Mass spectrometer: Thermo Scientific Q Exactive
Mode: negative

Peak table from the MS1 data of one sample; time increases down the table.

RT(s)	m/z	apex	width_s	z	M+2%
700	165.059	7.6e4	15	-	-
700	283.053	6.5e4	22	-	-
700	232.013	6.1e4	14	-	-
700	244.216	6.0e4	19	-	-
700	469.137	5.7e4	8	-	-
700	138.067	5.5e4	28	-	-
700	187.041	5.2e4	11	-	-
701	77.015	2.7e5	32	-	-
701	88.040	2.1e5	19	-	-
701	243.091	2.0e5	21	-	-
701	120.045	1.8e5	22	-	-
701	232.077	1.8e5	22	-	-
701	365.140	1.7e5	19	-	-
701	370.929	1.6e5	21	-	-
701	99.027	1.5e5	24	-	-
701	86.051	1.2e5	22	-	-
701	161.046	1.2e5	25	-	-
701	380.147	8.7e4	21	-	-
701	377.914	6.2e4	28	-	-
701	308.129	6.0e4	12	-	-
701	95.976	5.7e4	24	-	-
701	182.066	5.5e4	19	-	-
702	369.153	3.5e5	18	-	-
702	102.046	3.3e5	19	-	-
702	117.033	3.1e5	19	-	-
702	153.059	3.1e5	19	-	-
702	110.045	3.0e5	8	-	-
702	120.057	2.8e5	21	-	-
702	166.996	2.7e5	18	-	-
702	370.933	2.5e5	15	-	-
702	453.163	2.4e5	24	-	-
702	130.041	1.4e5	19	-	-
702	107.042	1.3e5	17	-	-
702	156.067	1.1e5	13	-	-
702	228.082	1.0e5	22	-	-
702	326.097	7.5e4	27	-	-
702	266.076	7.3e4	13	-	-
702	134.036	6.9e4	15	-	-
702	136.001	6.5e4	15	-	-
702	353.150	6.3e4	10	-	-
702	269.086	6.0e4	15	-	-
702	372.129	5.7e4	11	-	-
704	393.142	4.2e5	28	-	-
704	564.234	3.8e5	28	-	-
704	135.048	3.7e5	22	-	-
704	94.039	3.3e5	11	-	-
704	211.073	2.9e5	22	-	-
704	186.077	2.4e5	19	-	-
704	205.051	2.2e5	31	-	-
704	201.071	1.9e5	25	-	-
704	185.047	1.8e5	17	-	-
704	430.178	1.7e5	14	-	-
704	89.015	1.6e5	18	-	-
704	311.169	1.3e5	38	-	-
704	278.118	1.2e5	17	-	-
704	116.026	1.1e5	13	-	-
704	148.998	1.1e5	13	-	-
704	152.056	1.0e5	20	-	-
704	249.069	1.0e5	32	-	-
704	619.244	9.6e4	13	-	-
704	331.114	9.1e4	24	-	-
704	185.040	9.0e4	18	-	-
704	149.047	7.9e4	14	-	-
704	343.066	6.3e4	24	-	-
704	171.066	6.2e4	18	-	-
704	275.108	6.0e4	14	-	-
704	247.077	5.6e4	15	-	-
704	378.386	5.6e4	14	-	-
704	154.124	5.4e4	11	-	-
704	116.035	5.2e4	25	-	-
704	172.142	5.2e4	79	-	-
704	372.160	5.0e4	15	-	-
704	147.048	4.4e4	14	-	-
705	564.225	3.9e5	29	-	-
705	377.139	3.6e5	28	-	-
705	145.030	2.9e5	20	-	-
705	379.382	2.6e5	20	-	-
705	167.135	2.5e5	15	-	-
705	105.072	2.3e5	7	-	-
705	184.152	1.9e5	18	-	-
705	373.126	1.9e5	28	-	-
705	149.113	1.7e5	14	-	-
705	219.010	1.5e5	27	-	-
705	230.078	8.6e4	17	-	-
705	138.056	7.4e4	22	-	-
705	246.103	7.4e4	8	-	-
705	136.103	7.0e4	17	-	-
705	92.045	5.7e4	8	-	-
705	89.070	5.6e4	21	-	-
705	90.046	5.4e4	22	-	-
705	378.378	4.7e4	13	-	-
705	71.032	4.2e4	22	-	-
705	189.048	4.1e4	11	-	-
705	89.016	3.5e4	11	-	-
707	183.061	8.1e4	32	-	-
707	248.197	6.8e4	29	-	-
707	378.383	5.9e4	22	-	-
707	119.046	4.8e4	6	-	-
708	378.913	2.2e5	20	-	-
708	148.044	1.7e5	57	-	-
